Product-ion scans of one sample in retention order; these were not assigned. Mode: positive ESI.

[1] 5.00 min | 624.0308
Ion m/z:
622.0285,540.0044,477.9890,558.0158,475.9926,393.9704,455.9870,624.0308
abundance:
100,16,7,6,4,4,3,3

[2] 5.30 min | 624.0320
Ion m/z:
622.0297,540.0052,477.9893,558.0155,393.9691
abundance:
100,14,6,5,3

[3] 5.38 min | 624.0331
Ion m/z:
622.0287,540.0062,477.9887,558.0157,393.9696,413.9766,455.9860,331.9533
abundance:
100,16,7,5,4,3,3,3

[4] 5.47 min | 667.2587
Ion m/z:
622.0261,623.0330,120.0872,415.9647,540.0016,445.6576,143.1154,510.2088,178.1278,334.6907,582.0027,131.0877,136.0676,439.3188,480.0167,110.0730,536.1866,547.4111
abundance:
100,27,13,13,13,11,11,11,10,10,10,10,10,10,10,9,9,9

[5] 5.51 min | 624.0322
Ion m/z:
622.0294,540.0050,558.0139,477.9889,393.9698,624.0342
abundance:
100,15,6,6,5,4

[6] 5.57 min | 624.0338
Ion m/z:
622.0292,540.0059,558.0157,477.9897,475.9928,393.9693,624.0328,455.9841
abundance:
100,18,7,6,5,4,3,3

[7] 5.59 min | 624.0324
Ion m/z:
622.0291,540.0051,477.9869,558.0157,475.9927,393.9684
abundance:
100,12,7,4,4,4

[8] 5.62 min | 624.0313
Ion m/z:
622.0294,540.0054,558.0154,477.9882,393.9697,475.9927
abundance:
100,14,6,5,3,3

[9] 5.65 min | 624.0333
Ion m/z:
622.0289,540.0046,477.9883,558.0146,393.9700,475.9937,455.9859,624.0333
abundance:
100,17,6,5,4,4,3,3

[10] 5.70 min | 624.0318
Ion m/z:
622.0289,540.0065,477.9888,558.0139,475.9947,455.9876,393.9692,415.9711,624.0318,331.9516
abundance:
100,15,6,6,5,4,4,3,3,3

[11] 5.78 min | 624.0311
Ion m/z:
622.0288,540.0059,477.9893,558.0155,393.9698,475.9941,455.9862
abundance:
100,14,8,5,5,4,3

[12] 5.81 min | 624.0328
Ion m/z:
622.0294,540.0058,477.9869,558.0157,393.9694,475.9938,455.9864
abundance:
100,14,8,5,4,4,3

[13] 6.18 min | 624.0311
Ion m/z:
622.0289,540.0058,477.9892,558.0157,393.9684,475.9940,455.9863,413.9753
abundance:
100,14,6,5,4,3,3,3

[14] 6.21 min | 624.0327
Ion m/z:
622.0295,540.0046,477.9878,558.0167,475.9922,393.9687
abundance:
100,13,5,4,4,4

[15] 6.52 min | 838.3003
Ion m/z:
129.1020,159.0912,110.0708,296.1544,136.0773,120.0824,130.0664,200.1391,167.0850,155.0770,227.1064,203.1157,211.1440,540.2669,274.1011,315.1314,521.2545,392.2003
abundance:
100,54,52,35,35,32,30,28,25,24,23,23,23,22,22,21,21,21

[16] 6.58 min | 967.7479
Ion m/z:
129.1019,120.0792,187.1053,215.1012,191.0490,356.2262,233.1625,159.0888,217.1358,183.1122,202.0812,338.2260,185.0527,185.1665,301.1469,457.2188,136.0742,244.0900
abundance:
100,81,68,34,28,28,26,26,24,21,20,19,19,19,19,19,18,18

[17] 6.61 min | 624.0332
Ion m/z:
622.0295,540.0057,477.9883,558.0138,393.9704,413.9749
abundance:
100,13,6,6,5,3

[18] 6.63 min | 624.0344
Ion m/z:
622.0289,540.0056,477.9883,558.0161,393.9697,475.9908,455.9854
abundance:
100,16,8,5,5,4,4

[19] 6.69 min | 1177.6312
Ion m/z:
120.0801,129.1013,1047.5928,231.0983,1047.0916,890.5399,996.5847,277.1136,772.9767,1048.0908,235.1036,823.5042,889.0245,356.1416,889.5211,136.0747,824.5215,216.0961
abundance:
100,82,64,52,49,49,49,48,48,45,43,43,41,41,40,39,39,38

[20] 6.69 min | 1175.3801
Ion m/z:
120.0793,129.1018,823.5132,824.0049,996.5795,284.1244,136.0744,939.5670,1048.5802,889.5248,1047.0922,698.4076,890.5268,889.0182,997.0817,890.0250,997.5580,102.0529
abundance:
100,66,57,56,53,47,41,40,39,38,38,36,36,36,35,35,35,34

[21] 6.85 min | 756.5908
Ion m/z:
110.0722,129.1020,159.0907,136.0757,120.0799,237.1321,213.0866,209.1017,156.0766,350.2166,186.1231,209.1382,169.0943,286.1360,240.1334,201.1202,553.3023,284.1221
abundance:
100,79,59,59,55,52,43,34,32,30,28,28,27,26,25,25,25,25

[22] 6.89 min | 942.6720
Ion m/z:
120.0807,129.1017,824.0231,716.4440,187.0681,216.0982,233.0493,346.1359,890.0594,630.9207,186.1215,259.1066,244.0928,226.1145,315.1678,823.5150,419.1166,165.1070
abundance:
100,65,43,40,35,31,31,29,26,25,25,25,25,24,24,24,24,23

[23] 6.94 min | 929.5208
Ion m/z:
129.1007,183.1478,120.0792,110.0719,136.0744,250.1204,357.2123,613.3397,201.1225,543.2938,258.1171,656.8588,894.5233,325.1268,233.1999,405.1506,456.2396,226.1092
abundance:
100,47,43,35,35,31,31,31,30,29,27,26,26,25,25,24,24,23

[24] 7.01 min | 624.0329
Ion m/z:
622.0291,540.0063,477.9892,558.0151,475.9917,393.9706,455.9857,624.0323
abundance:
100,16,6,5,5,4,4,3

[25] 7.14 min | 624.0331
Ion m/z:
622.0288,540.0045,477.9872,558.0164,393.9708,455.9845,475.9932,413.9744,624.0336,415.9708
abundance:
100,14,6,6,5,4,4,3,3,3

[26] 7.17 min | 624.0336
Ion m/z:
622.0295,540.0057,477.9870,558.0146,393.9685,475.9931,455.9851
abundance:
100,16,8,6,5,4,4

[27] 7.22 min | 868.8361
Ion m/z:
120.0801,136.0745,110.0681,183.1470,129.1012,185.1669,229.1188,130.0678,185.0922,213.1651,304.1081,665.4355,276.1650,181.0965,431.2238,235.1086,215.1344,213.0841
abundance:
100,65,49,35,32,26,25,25,23,23,23,22,21,21,21,21,20,20

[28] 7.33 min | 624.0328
Ion m/z:
622.0293,540.0054,477.9893,558.0171,393.9687,475.9915,415.9713,413.9743
abundance:
100,16,7,7,4,3,3,3

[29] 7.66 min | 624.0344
Ion m/z:
622.0287,540.0057,477.9878,558.0147,475.9940,393.9707,455.9862,331.9536
abundance:
100,15,6,4,4,4,4,3

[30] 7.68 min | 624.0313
Ion m/z:
622.0286,540.0060,477.9872,558.0134,393.9687,475.9946,624.0333,413.9766,415.9729
abundance:
100,15,8,7,5,4,4,3,3

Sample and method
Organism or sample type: Homo sapiens
Instrument: maXis
Study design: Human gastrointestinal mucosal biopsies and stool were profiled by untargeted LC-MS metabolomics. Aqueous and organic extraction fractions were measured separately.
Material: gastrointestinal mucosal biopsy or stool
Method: aqueous extract, maXis
Data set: Human dataset
